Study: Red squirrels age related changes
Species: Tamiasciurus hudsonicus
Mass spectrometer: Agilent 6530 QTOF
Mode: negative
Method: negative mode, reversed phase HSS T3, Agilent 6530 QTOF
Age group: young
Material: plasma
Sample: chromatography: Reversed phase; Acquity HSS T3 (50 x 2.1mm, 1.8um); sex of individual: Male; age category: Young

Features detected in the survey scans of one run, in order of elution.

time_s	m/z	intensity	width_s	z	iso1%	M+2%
651	782.384	2.0e3	5	1	44	-
652	313.130	4.6e3	6	1	22	-
653	219.847	1.3e3	60	-	-	-
654	363.180	1.6e3	4	-	-	-
656	447.130	1.7e3	6	1	36	-
657	209.079	4.8e3	5	1	14	-
657	447.126	2.1e3	5	1	29	-
658	319.139	1.5e3	6	-	-	-
659	895.941	1.8e3	5	2	102	-
659	387.202	2.6e3	7	-	-	-
659	475.162	1.6e3	9	-	-	-
659	179.055	1.4e3	32	-	-	-
661	207.932	1.5e3	3	-	-	-
662	207.048	1.8e3	8	-	-	-
662	311.900	1.7e3	7	-	-	-
662	217.046	1.6e3	4	-	-	-
663	149.061	3.5e3	5	1	11	-
663	309.901	1.4e3	7	-	-	-
664	197.022	1.4e3	57	-	-	-
667	219.845	1.3e3	6	-	-	-
667	207.837	2.7e3	4	-	-	-
669	178.050	1.6e3	6	-	-	-
669	425.146	1.5e3	6	-	-	-
671	219.849	1.3e3	12	-	-	-
674	203.128	3.6e3	5	-	-	-
674	359.171	2.7e3	5	1	23	-
676	171.102	3.6e3	8	-	-	-
679	134.866	2.1e3	313	-	-	-
681	413.173	4.2e3	5	1	24	34
681	423.203	3.1e3	5	1	29	-
682	207.051	1.6e3	40	-	-	-
683	359.172	2.1e3	5	-	-	-
683	209.834	1.4e3	80	-	-	-
683	439.197	3.5e3	5	1	37	-
689	309.101	3.9e3	14	-	-	-
690	445.190	6.8e3	16	1	28	-
690	524.226	1.4e3	6	-	-	-
691	425.146	3.1e3	6	1	26	-
692	447.201	1.9e3	15	-	-	-
693	485.168	1.8e3	4	1	33	-
